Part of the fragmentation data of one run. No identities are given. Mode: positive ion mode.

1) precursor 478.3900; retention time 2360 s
"MZ","abundance"
"433.3363","999"
"461.2753","60"
"431.8617","26"
"459.9009","26"
"469.4070","24"

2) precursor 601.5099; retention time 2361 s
"MZ","abundance"
"601.5089","999"
"314.3212","855"
"315.2712","686"
"313.2469","606"
"583.5900","195"
"270.2360","128"
"203.2375","74"
"558.5521","57"
"471.4391","56"
"311.3313","49"
"204.1510","43"
"157.1794","41"
"569.5770","37"
"316.0064","36"

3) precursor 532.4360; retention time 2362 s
"MZ","abundance"
"515.3766","999"
"433.3942","471"
"514.4602","451"
"472.5080","127"
"332.1104","90"
"460.0130","87"
"497.4232","84"
"405.4544","81"
"429.4327","62"
"447.3965","58"
"391.1946","56"
"481.0375","55"
"475.5490","53"
"490.4845","50"

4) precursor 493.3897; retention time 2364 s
"MZ","abundance"
"475.3817","999"
"448.4727","363"
"433.1259","353"
"476.2760","298"
"451.3512","194"
"450.4839","185"
"484.9485","181"
"437.3168","165"
"335.3751","109"
"471.4979","97"
"435.3903","92"
"419.3393","92"
"365.2339","89"
"453.3534","89"

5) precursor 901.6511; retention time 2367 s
"MZ","abundance"
"469.3659","999"
"901.6547","867"
"455.4613","762"
"883.5980","254"
"885.1874","188"
"467.3911","136"
"659.5642","117"
"869.8314","97"
"805.2616","95"
"814.7228","92"
"841.8817","86"
"819.4762","76"
"640.5372","69"
"545.4617","67"

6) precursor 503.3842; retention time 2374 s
"MZ","abundance"
"486.4369","999"
"485.3712","433"
"377.2848","346"
"429.2892","174"
"445.4510","149"
"494.6770","134"
"467.4217","121"
"488.2946","111"
"415.3981","108"
"447.4148","98"
"419.2443","95"
"414.7921","84"
"475.8680","77"
"389.3620","76"

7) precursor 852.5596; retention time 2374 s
"MZ","abundance"
"184.0730","999"
"634.3411","178"
"558.3044","73"
"671.4789","70"
"568.1560","68"
"795.2692","66"
"521.3366","63"
"251.1955","63"
"631.6417","63"
"174.9028","63"
"699.7374","61"
"170.8943","60"
"744.2493","60"
"246.1909","59"

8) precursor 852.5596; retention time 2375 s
"MZ","abundance"
"634.3770","999"
"793.6335","660"
"834.5219","387"
"816.8315","368"
"754.6621","249"
"416.2174","196"
"184.0971","178"
"632.5643","172"
"808.6887","154"
"775.4344","143"
"765.6003","130"
"847.4371","126"
"835.5779","116"
"822.2767","112"

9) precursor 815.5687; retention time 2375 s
"MZ","abundance"
"184.0730","999"
"815.5616","743"
"423.2720","157"
"415.2809","95"
"185.0762","34"
"519.6562","30"
"493.6837","27"
"94.0407","26"
"529.7012","24"
"490.2488","23"
"164.2156","23"
"193.8953","23"
"152.1897","21"
"589.0707","20"

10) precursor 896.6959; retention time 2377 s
"MZ","abundance"
"343.1939","999"
"313.2732","606"
"298.9837","291"
"399.2194","261"
"207.9982","247"
"280.9732","228"
"184.0728","178"
"302.9649","135"
"753.4380","118"
"479.1874","111"
"519.2023","77"
"567.2072","72"
"659.2500","66"
"361.2711","61"

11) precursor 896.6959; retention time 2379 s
"MZ","abundance"
"343.1847","999"
"479.2549","729"
"637.4830","719"
"636.4391","421"
"567.3127","407"
"585.2828","385"
"753.5541","367"
"655.5293","357"
"593.3138","294"
"641.1993","289"
"399.2691","289"
"879.6450","229"
"809.6385","189"
"878.7413","187"

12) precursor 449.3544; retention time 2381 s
"MZ","abundance"
"309.1203","999"
"308.1534","782"
"431.3087","401"
"291.1167","375"
"140.9778","359"
"393.1100","335"
"142.1343","254"
"290.1373","250"
"307.1940","192"
"389.1530","125"
"289.1963","99"
"143.1262","99"
"413.3004","73"
"166.9145","72"

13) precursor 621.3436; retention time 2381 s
"MZ","abundance"
"621.3489","999"
"415.1801","237"
"225.0674","127"
"239.0831","106"
"229.0987","79"
"337.1926","68"
"281.1301","31"
"509.1855","26"
"433.1538","25"
"271.2055","17"
"285.1614","17"
"161.0961","16"
"565.2886","14"
"295.1453","14"

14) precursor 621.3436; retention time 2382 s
"MZ","abundance"
"415.1771","999"
"565.3010","340"
"224.9795","153"
"337.1488","152"
"239.0524","140"
"479.0471","110"
"433.1602","97"
"509.2598","64"
"229.1319","59"
"281.1398","46"
"335.2277","33"
"285.1943","32"
"295.1430","27"
"173.0230","27"

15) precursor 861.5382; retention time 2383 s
"MZ","abundance"
"601.5940","999"
"843.4734","908"
"600.8124","718"
"676.6688","320"
"844.7814","272"
"599.5466","250"
"799.5789","235"
"776.1438","231"
"825.6018","228"
"284.9920","180"
"654.9529","175"
"523.3116","158"
"829.4065","157"
"699.7324","156"

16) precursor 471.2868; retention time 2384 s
"MZ","abundance"
"330.1750","999"
"329.1722","526"
"331.1780","269"
"189.0148","119"
"171.0051","113"
"190.0198","74"
"374.9930","40"
"253.9450","38"
"310.9340","38"
"113.9542","34"
"369.3719","33"

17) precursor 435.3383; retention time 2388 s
"MZ","abundance"
"98.9842","999"
"149.0231","300"
"150.0265","180"
"210.9498","139"
"151.0275","90"
"208.9520","34"
"212.9465","28"
"127.0145","25"
"94.0569","24"
"173.8036","23"
"142.0695","22"

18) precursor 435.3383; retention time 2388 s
"MZ","abundance"
"322.9196","999"
"291.1208","495"
"276.1049","422"
"277.1831","415"
"290.2245","339"
"324.9299","339"
"320.8997","299"
"141.1224","184"
"127.0883","174"
"275.2154","162"
"142.1121","124"
"417.4090","122"
"289.1921","121"
"128.1458","96"

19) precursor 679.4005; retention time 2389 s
"MZ","abundance"
"621.3460","999"
"184.0726","314"
"537.1346","128"
"309.2784","108"
"415.1801","92"
"307.2581","54"
"133.0857","46"
"218.8989","43"
"182.9592","39"
"373.0795","37"
"303.7977","35"
"185.0766","35"
"106.8636","34"
"211.0894","34"

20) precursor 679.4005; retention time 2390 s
"MZ","abundance"
"309.2678","999"
"367.3763","448"
"593.2853","296"
"661.4578","237"
"663.5496","208"
"263.2412","205"
"415.2794","198"
"307.2806","189"
"571.6525","163"
"303.1365","162"
"662.5483","142"
"602.6296","139"
"622.4868","139"
"494.1807","136"

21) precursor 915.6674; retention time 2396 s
"MZ","abundance"
"469.3262","999"
"611.2040","216"
"897.6708","100"
"898.6243","49"
"361.1718","43"
"828.7528","35"
"857.6559","32"
"817.4379","32"
"673.4706","29"
"829.5896","27"
"726.9445","26"
"885.0336","25"
"655.5012","24"
"685.2241","23"

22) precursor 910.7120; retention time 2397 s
"MZ","abundance"
"650.5336","999"
"648.5540","615"
"649.6030","407"
"892.6174","298"
"893.7922","172"
"575.6481","135"
"725.5916","132"
"668.7106","128"
"283.0732","121"
"748.4950","110"
"747.8746","84"
"561.4800","83"
"371.7711","77"
"850.4736","77"

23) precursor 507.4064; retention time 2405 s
"MZ","abundance"
"489.5409","999"
"471.4965","212"
"225.0251","212"
"463.1392","179"
"447.4674","175"
"448.3565","153"
"477.3524","96"
"253.1049","93"
"480.3714","90"
"486.0746","80"
"230.1689","79"
"449.1405","74"
"450.3813","71"
"396.1059","69"

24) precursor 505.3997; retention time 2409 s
"MZ","abundance"
"488.4379","999"
"487.3529","863"
"428.2786","254"
"467.4429","240"
"496.8703","232"
"449.5038","228"
"411.0950","117"
"445.9377","116"
"425.4713","110"
"443.7025","106"
"303.1801","84"
"454.4582","76"
"309.1682","75"
"420.7235","70"

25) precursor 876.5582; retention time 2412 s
"MZ","abundance"
"817.8004","999"
"789.5378","720"
"858.6233","567"
"791.6116","494"
"859.5480","347"
"734.0531","287"
"851.7440","219"
"590.1401","180"
"634.4559","171"
"764.7546","158"
"738.3038","141"
"615.3141","132"
"674.1025","132"
"776.0668","113"

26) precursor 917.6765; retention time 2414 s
"MZ","abundance"
"470.3421","999"
"471.3553","899"
"899.5570","542"
"469.4242","508"
"900.6377","292"
"857.9871","273"
"829.6226","259"
"266.0071","217"
"830.5997","179"
"652.7629","169"
"575.3535","149"
"657.5146","143"
"675.1053","132"
"710.7080","131"

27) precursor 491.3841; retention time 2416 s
"MZ","abundance"
"473.3651","999"
"431.3716","509"
"446.4397","449"
"455.5152","436"
"323.3323","327"
"483.0257","297"
"179.2069","268"
"405.9592","243"
"434.1175","236"
"448.2876","230"
"389.7827","228"
"361.2016","193"
"218.9758","183"
"429.5241","171"

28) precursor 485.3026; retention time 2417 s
"MZ","abundance"
"367.2396","999"
"360.2152","519"
"241.9472","516"
"130.1391","500"
"275.0948","493"
"171.2079","488"
"258.8192","483"
"212.8146","481"
"149.1294","478"
"354.0927","450"
"146.1878","440"
"104.0891","436"
"154.1605","412"

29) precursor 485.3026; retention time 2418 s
"MZ","abundance"
"467.3212","999"
"468.3761","921"
"426.3253","747"
"466.2590","680"
"476.4852","542"
"424.8603","517"
"441.2085","436"
"427.2045","393"
"428.1156","346"
"280.2310","344"
"343.0485","317"
"313.2737","301"
"421.9703","281"
"382.9970","273"

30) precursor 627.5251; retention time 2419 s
"MZ","abundance"
"340.2569","999"
"341.2472","750"
"339.2253","647"
"270.1071","112"
"269.2558","81"
"345.2709","66"
"394.3364","45"
"271.1954","40"
"201.2074","40"
"609.4667","38"
"451.0544","33"
"542.3233","28"
"369.2925","28"
"344.3087","28"

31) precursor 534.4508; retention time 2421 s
"MZ","abundance"
"517.3424","999"
"516.4207","678"
"447.4645","535"
"490.8195","310"
"507.4025","162"
"525.6464","156"
"478.3644","149"
"473.4953","142"
"474.2802","131"
"445.7794","129"
"446.7633","119"
"499.3425","107"
"466.9717","103"
"519.9175","101"

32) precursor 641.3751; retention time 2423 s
"MZ","abundance"
"581.3173","999"
"553.2877","710"
"623.3653","629"
"329.1730","594"
"283.8481","587"
"323.0281","582"
"597.7980","463"
"571.6505","432"
"385.2753","431"
"562.3889","428"
"467.4478","413"
"501.3761","398"
"285.2346","397"
"577.5551","322"

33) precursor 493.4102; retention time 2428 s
"MZ","abundance"
"475.4248","999"
"484.2065","513"
"471.2005","411"
"474.6950","363"
"325.9396","284"
"265.3112","274"
"464.1820","272"
"189.1057","228"
"419.7001","189"
"339.2453","155"
"481.9711","134"
"409.0388","97"
"353.2760","88"
"417.9842","65"

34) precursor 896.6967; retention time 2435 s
"MZ","abundance"
"888.3014","999"
"711.7765","767"
"837.3564","653"
"207.9361","632"
"572.8672","554"
"784.3431","545"
"806.4482","477"
"532.2970","475"
"713.7650","452"
"734.6803","427"
"246.9393","420"
"854.1462","419"
"579.3022","389"
"785.3807","375"

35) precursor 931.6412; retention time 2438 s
"MZ","abundance"
"286.9896","999"
"287.9932","290"
"288.9949","164"
"351.1392","63"
"283.0190","45"
"304.9990","43"
"268.9830","32"
"469.1814","22"
"671.5039","21"
"627.2773","21"
"339.2915","21"

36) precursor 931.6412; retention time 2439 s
"MZ","abundance"
"286.9136","999"
"287.9108","394"
"689.4742","331"
"649.1071","283"
"289.0049","228"
"913.4105","172"
"671.5397","131"
"667.6366","105"
"846.5781","60"
"893.5546","59"
"625.3013","56"
"887.7897","55"
"487.3159","54"
"914.3069","48"

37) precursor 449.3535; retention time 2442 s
"MZ","abundance"
"309.2101","999"
"141.0812","793"
"142.0922","559"
"291.1078","537"
"290.1404","521"
"308.2019","480"
"85.1002","218"
"307.3711","208"
"99.0770","188"
"289.1220","131"
"143.1400","88"
"431.8908","41"
"100.1171","38"
"167.0108","38"

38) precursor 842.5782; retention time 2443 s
"MZ","abundance"
"783.6174","999"
"622.6827","664"
"512.7183","335"
"702.4738","309"
"360.2224","304"
"449.3759","291"
"560.3139","276"
"474.4008","255"
"184.1006","244"
"450.4775","233"
"806.8739","232"
"667.1149","229"
"655.3950","226"
"605.1982","219"

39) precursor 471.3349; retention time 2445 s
"MZ","abundance"
"471.3349","999"
"330.1753","126"
"331.1785","64"
"329.1720","58"
"171.0051","15"
"189.0161","5"

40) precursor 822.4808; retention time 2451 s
"MZ","abundance"
"604.3290","999"
"724.6272","184"
"184.0294","169"
"518.3129","158"
"483.3253","123"
"639.6741","105"
"804.6672","105"
"386.1429","97"
"803.7976","82"
"763.9492","72"
"427.4543","71"
"650.5166","70"
"484.2880","67"
"300.0732","65"

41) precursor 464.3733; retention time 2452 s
"MZ","abundance"
"341.3627","999"
"443.5338","961"
"422.9719","712"
"260.2263","707"
"421.3713","691"
"210.1239","552"
"311.3429","417"
"284.0998","337"
"376.2147","272"

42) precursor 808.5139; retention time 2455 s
"MZ","abundance"
"590.3469","999"
"589.3779","806"
"371.1812","409"
"370.1534","354"
"372.1619","206"
"588.3781","172"
"241.0964","68"
"242.0735","37"

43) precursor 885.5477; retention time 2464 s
"MZ","abundance"
"625.5573","999"
"667.2793","440"
"867.4828","423"
"449.2396","376"
"629.7063","244"
"843.5466","218"
"539.3610","211"
"446.2857","210"
"624.5187","173"
"859.3759","167"
"501.6911","157"
"805.9561","156"
"856.2806","143"
"285.0261","143"

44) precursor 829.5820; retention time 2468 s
"MZ","abundance"
"184.0729","999"
"219.1742","411"
"185.0771","113"
"735.2450","38"
"441.7968","27"
"222.2531","27"
"265.1856","27"
"127.1158","27"
"381.4438","26"
"490.3142","26"
"424.6561","26"
"315.7113","26"
"676.4263","26"
"102.0584","25"

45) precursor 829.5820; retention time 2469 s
"MZ","abundance"
"219.0187","999"
"504.2247","249"
"183.9562","180"
"611.9990","179"
"770.5510","169"
"785.6190","134"
"510.2610","130"
"701.5220","124"
"186.1682","122"
"705.7133","119"
"551.5145","118"
"468.0271","117"
"583.0444","115"
"610.3607","114"

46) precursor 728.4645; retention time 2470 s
"MZ","abundance"
"184.0193","999"
"669.4113","731"
"474.4511","562"
"668.3005","510"
"513.1786","360"
"461.3841","357"
"207.0741","351"
"627.7300","347"
"707.2155","285"
"605.3239","234"
"279.1182","232"
"380.3226","229"
"443.4168","223"
"510.0418","201"

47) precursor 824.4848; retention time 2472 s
"MZ","abundance"
"824.4858","999"
"765.5640","722"
"606.3757","568"
"184.0134","332"
"806.5439","259"
"639.5989","223"
"788.5463","182"
"605.4436","158"
"726.6085","101"
"789.4247","91"
"780.5181","88"
"560.4426","87"
"590.5055","86"
"461.1190","86"

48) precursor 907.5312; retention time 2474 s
"MZ","abundance"
"647.4801","999"
"282.9598","182"
"625.5487","101"
"665.6958","51"
"688.4467","45"
"470.1034","42"
"889.7959","32"
"865.2842","25"
"551.1312","24"
"286.8664","22"

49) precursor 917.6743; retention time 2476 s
"MZ","abundance"
"470.3291","999"
"471.3521","583"
"469.3552","480"

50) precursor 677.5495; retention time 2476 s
"MZ","abundance"
"184.0730","999"
"185.0767","285"
"186.0774","130"
"124.9997","28"

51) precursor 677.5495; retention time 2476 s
"MZ","abundance"
"184.0836","999"
"659.9153","794"
"186.0267","536"
"655.8608","415"
"185.1354","364"
"660.7415","310"
"619.3352","302"
"240.8401","300"
"579.5129","255"
"236.9925","249"
"377.2569","155"
"671.2100","153"
"534.5244","151"
"573.8566","129"

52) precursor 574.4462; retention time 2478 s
"MZ","abundance"
"313.3142","999"
"558.3510","167"
"339.3154","117"
"473.5228","108"
"517.2066","88"
"259.1725","67"
"457.1382","65"
"489.1393","64"
"360.3198","63"
"557.1946","52"
"207.1178","50"
"319.1720","49"
"519.4537","47"
"454.4196","45"

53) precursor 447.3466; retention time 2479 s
"MZ","abundance"
"289.0837","999"
"141.0530","753"
"307.1254","542"
"85.0990","144"
"99.0927","112"
"149.0497","34"
"289.7129","23"

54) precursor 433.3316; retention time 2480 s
"MZ","abundance"
"320.9743","999"
"415.0823","331"
"322.9835","298"
"275.2866","277"
"425.1418","248"
"289.1479","233"
"377.4440","162"
"306.8779","108"
"148.8460","105"
"319.0312","96"
"293.3510","91"
"141.1438","86"
"127.0705","83"
"395.3786","39"

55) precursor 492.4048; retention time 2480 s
"MZ","abundance"
"447.4390","999"
"434.9203","71"
"454.9335","64"
"310.3593","60"
"473.0643","49"
"484.1693","34"
"445.5014","28"
"457.7564","26"
"254.3005","21"

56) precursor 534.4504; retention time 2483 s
"MZ","abundance"
"516.0644","999"
"378.2582","409"
"504.5753","315"
"452.4103","198"
"491.6771","185"

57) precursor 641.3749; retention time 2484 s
"MZ","abundance"
"590.8777","999"
"623.5390","800"
"255.2408","632"
"517.4357","421"
"600.3789","247"
"518.0877","243"
"479.2614","240"
"339.1508","237"
"515.5795","235"
"437.1086","227"
"344.1379","161"
"599.7665","152"
"501.0604","133"
"353.3286","131"

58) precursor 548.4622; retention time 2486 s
"MZ","abundance"
"100.1121","999"
"376.3926","488"
"101.1154","314"
"363.1475","215"
"394.4032","189"
"270.2426","182"
"348.2867","150"
"345.1355","138"
"548.4684","130"
"530.3927","80"
"184.0698","74"
"118.0762","59"
"451.0203","57"
"278.3476","55"

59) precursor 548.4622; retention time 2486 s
"MZ","abundance"
"532.7402","999"
"491.1903","702"
"438.3088","545"
"521.5841","505"
"345.2130","494"
"303.3698","477"
"504.1106","476"
"347.1854","359"
"531.6002","293"
"340.3723","288"
"536.2665","284"
"149.1048","253"
"265.1876","214"
"191.1112","213"

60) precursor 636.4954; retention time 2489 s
"MZ","abundance"
"581.3932","999"
"611.3199","297"
"591.9415","280"
"339.2645","279"
"549.3900","261"
"525.0309","236"
"503.9617","61"

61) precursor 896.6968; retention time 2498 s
"MZ","abundance"
"878.8937","999"
"878.0597","644"
"614.4229","608"
"539.3768","502"
"679.2800","484"
"876.1167","370"
"809.5812","347"
"711.7216","317"
"641.3884","316"
"652.4208","290"
"697.6196","260"
"838.6403","255"
"879.6094","248"
"888.8843","240"

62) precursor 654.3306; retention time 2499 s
"MZ","abundance"
"637.2855","999"
"530.5861","433"
"624.4083","341"
"568.7499","271"
"155.1651","188"
"595.0673","184"
"498.2385","180"
"610.4674","171"
"402.1192","171"
"319.3586","170"
"367.6909","169"
"321.3970","165"
"616.4165","165"
"564.1475","160"

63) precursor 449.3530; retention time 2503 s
"MZ","abundance"
"291.2213","999"
"290.1147","998"
"141.1303","742"
"289.1647","367"
"308.2572","319"
"309.3210","287"
"143.0736","168"
"100.1147","94"
"150.0650","50"
"140.0482","38"
"167.0456","29"
"294.1711","26"
"150.9351","23"
"431.4274","22"

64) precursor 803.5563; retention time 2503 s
"MZ","abundance"
"785.5165","999"
"786.4965","650"
"220.1544","316"
"219.2157","308"
"184.0820","260"
"538.4031","244"
"668.4010","200"
"750.7321","181"
"773.4868","161"
"669.2919","144"
"482.4529","141"
"545.2258","128"
"746.4050","124"
"706.3214","119"

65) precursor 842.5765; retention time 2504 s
"MZ","abundance"
"500.5688","999"
"680.6510","803"
"262.2468","641"
"518.6145","335"
"622.5266","305"
"488.3815","126"
"502.7337","119"
"487.2709","94"
"799.2883","93"
"636.7130","89"
"785.7999","77"
"620.8152","74"
"517.7975","72"
"662.3385","70"

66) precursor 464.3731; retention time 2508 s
"MZ","abundance"
"446.6949","999"
"407.2692","392"
"307.3110","380"
"420.0341","300"
"360.2421","294"
"419.1874","290"
"437.1224","286"
"393.3070","89"

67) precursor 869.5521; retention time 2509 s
"MZ","abundance"
"609.5967","999"
"851.6162","721"
"847.5693","465"
"809.3729","348"
"686.6127","337"
"286.8728","313"
"557.0559","224"
"832.5054","214"
"771.5531","201"
"541.5645","195"
"612.3274","192"
"834.3666","189"
"795.1948","178"
"463.1797","175"

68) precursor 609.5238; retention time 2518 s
"MZ","abundance"
"281.2934","999"
"225.0710","388"
"293.1904","368"
"187.0605","280"
"309.1808","260"
"524.2295","225"
"453.1133","221"
"155.0915","191"
"549.2736","190"
"367.2276","179"
"550.0220","172"
"157.1720","169"
"301.2248","151"
"591.2227","128"

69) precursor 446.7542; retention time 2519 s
"MZ","abundance"
"289.1508","999"
"141.0855","628"
"307.1593","284"
"99.0634","112"

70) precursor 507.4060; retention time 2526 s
"MZ","abundance"
"489.4731","999"
"471.5435","535"
"253.0476","400"
"493.2812","361"
"451.4651","202"
"411.2078","197"
"359.7087","157"
"223.0954","147"
"395.1432","141"
"225.1865","120"
"449.9495","110"

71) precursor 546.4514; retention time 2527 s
"MZ","abundance"
"346.1778","999"
"271.2416","840"
"406.2631","794"
"264.2577","621"
"477.4990","530"
"528.2858","481"
"407.1958","414"
"182.0196","331"
"345.2306","328"
"255.2923","317"
"529.6280","278"
"455.2543","267"
"486.5731","212"
"181.1437","204"

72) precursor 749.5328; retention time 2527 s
"MZ","abundance"
"184.0729","999"
"185.0766","131"
"124.9996","48"

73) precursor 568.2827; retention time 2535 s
"MZ","abundance"
"228.9553","999"
"221.0957","288"
"269.9583","237"
"287.9685","164"
"509.2681","149"
"238.9508","122"
"163.0177","109"
"104.1070","103"
"281.0595","89"
"295.0749","89"
"202.9760","82"
"177.0334","72"
"369.1119","59"
"140.9606","56"

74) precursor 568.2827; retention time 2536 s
"MZ","abundance"
"428.2382","999"
"429.0542","525"
"465.1933","506"
"505.7419","462"
"548.1367","313"
"524.1445","234"
"204.0103","212"
"278.9733","166"
"190.9844","162"
"289.0398","157"
"550.4080","152"
"343.3528","151"
"496.3871","134"
"427.5188","124"

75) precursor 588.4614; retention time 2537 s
"MZ","abundance"
"411.2765","999"
"530.4534","906"
"466.2829","829"
"533.7751","828"
"370.2240","690"
"583.1774","525"
"562.1531","486"
"571.5597","365"
"575.5974","332"
"556.1915","292"
"427.9909","281"
"519.8381","256"
"528.9585","224"

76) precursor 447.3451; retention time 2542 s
"MZ","abundance"
"290.1053","999"
"289.1132","673"
"141.0501","653"
"142.0888","320"
"308.2052","162"
"99.0382","112"
"307.1786","104"
"85.0567","92"
"100.1055","36"
"149.0445","29"
"287.9728","23"

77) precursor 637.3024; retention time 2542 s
"MZ","abundance"
"582.2454","999"
"526.1827","308"
"184.0729","138"
"581.2416","125"
"525.1798","111"
"393.0847","95"
"394.0892","92"
"337.0226","44"
"514.4595","43"
"470.1215","42"
"185.0768","31"
"338.0249","27"
"186.0762","21"

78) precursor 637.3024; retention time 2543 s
"MZ","abundance"
"582.3040","999"
"514.5912","659"
"581.3635","410"
"620.5486","224"
"406.1338","73"
"526.3486","73"
"625.0334","69"
"204.1861","64"
"346.1919","47"
"551.0397","42"
"630.0970","41"
"631.2355","38"
"187.0586","36"

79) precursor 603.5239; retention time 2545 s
"MZ","abundance"
"346.3729","999"
"263.1808","731"
"547.8725","682"
"265.2222","680"
"319.2574","664"
"585.5435","625"
"347.3165","587"
"345.2135","510"
"314.3376","506"
"529.5894","473"
"290.0778","455"
"240.2516","414"
"267.2978","410"
"243.1777","410"

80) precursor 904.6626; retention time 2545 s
"MZ","abundance"
"286.9897","999"
"184.0728","304"
"904.6685","58"
"305.0010","41"
"487.2162","30"
"819.5070","27"
"598.4761","25"

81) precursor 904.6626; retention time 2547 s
"MZ","abundance"
"286.9865","999"
"886.6749","145"
"874.3781","113"
"845.6346","101"
"867.9390","90"
"887.9645","67"
"860.4471","51"
"802.3809","49"
"849.5742","45"
"816.3712","45"
"723.3184","44"
"269.0710","40"
"863.3970","38"
"623.5834","38"

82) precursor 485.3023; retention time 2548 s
"MZ","abundance"
"329.2985","999"
"467.3863","521"
"436.4522","439"
"443.3214","341"
"342.3840","290"
"449.4639","276"
"450.3011","271"
"128.9550","256"
"468.2571","193"
"444.4622","170"
"228.1146","160"
"479.9700","159"
"381.2275","150"
"429.1863","144"

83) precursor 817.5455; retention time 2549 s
"MZ","abundance"
"219.1740","999"
"184.0729","695"
"283.0177","161"
"185.0764","124"
"164.0576","57"
"648.7034","55"
"104.8597","54"
"242.9065","54"
"217.0034","48"
"338.1469","48"
"260.0274","45"
"387.2899","43"
"136.9533","43"

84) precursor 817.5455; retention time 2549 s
"MZ","abundance"
"219.0983","999"
"744.5493","729"
"535.5707","476"
"743.8589","401"
"688.3956","380"
"184.0063","244"
"799.6339","230"
"632.3887","195"
"782.7854","171"
"676.5756","129"
"576.4602","125"
"758.8058","108"
"635.1370","86"
"534.1128","84"

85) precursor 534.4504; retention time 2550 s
"MZ","abundance"
"250.2042","999"
"418.2773","962"
"513.7075","938"
"517.3786","644"
"222.1921","423"
"477.1041","343"
"518.2521","280"

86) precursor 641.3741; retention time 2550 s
"MZ","abundance"
"517.4644","999"
"636.1293","647"
"610.4635","477"
"548.5769","352"
"283.2849","351"
"525.6394","336"
"340.3631","318"
"639.2068","276"
"339.3999","253"
"556.2900","190"
"630.3153","171"
"623.5901","161"
"581.4053","116"
"161.8442","116"

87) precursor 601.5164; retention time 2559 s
"MZ","abundance"
"339.2937","999"
"345.2930","704"
"313.2872","386"
"527.5747","148"
"319.3838","146"
"239.0907","115"
"289.2771","112"
"545.5468","96"
"327.2723","89"
"311.3079","80"
"175.1645","73"
"263.2353","73"
"271.2276","73"
"265.2172","70"

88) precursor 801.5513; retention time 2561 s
"MZ","abundance"
"784.3618","999"
"682.7411","532"
"783.5396","414"
"255.1977","362"
"537.2886","348"
"219.2055","338"
"667.5377","260"
"766.2891","158"
"183.9552","73"

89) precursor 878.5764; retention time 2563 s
"MZ","abundance"
"793.5819","999"
"791.6431","891"
"819.8816","506"
"861.6112","369"
"870.5181","363"
"860.5210","342"
"789.6799","226"
"287.0722","224"
"818.4879","211"
"848.3762","208"
"835.3066","201"
"843.5704","196"
"759.4867","184"
"590.2257","171"

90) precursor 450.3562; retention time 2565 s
"MZ","abundance"
"291.1640","999"
"450.3625","634"
"141.1266","497"
"292.1267","475"
"290.2145","428"
"142.1078","397"
"432.3793","158"
"149.0542","150"
"310.3061","142"
"405.1748","108"
"394.0869","100"
"321.2949","92"
"113.9526","88"
"223.0991","84"

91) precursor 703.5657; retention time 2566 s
"MZ","abundance"
"183.9922","999"
"185.0883","254"
"685.6478","139"
"186.0355","100"
"686.5063","33"

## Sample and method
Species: Homo sapiens
MS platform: LTQ Orbitrap Velos
Study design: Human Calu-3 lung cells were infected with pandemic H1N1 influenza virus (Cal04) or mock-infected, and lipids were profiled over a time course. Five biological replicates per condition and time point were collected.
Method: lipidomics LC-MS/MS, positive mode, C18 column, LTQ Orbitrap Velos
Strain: Calu-3
Material: cultured lung cells, lipid extract
Time: 0 h
Treatment: pandemic H1N1 influenza virus (Cal04)
Extract: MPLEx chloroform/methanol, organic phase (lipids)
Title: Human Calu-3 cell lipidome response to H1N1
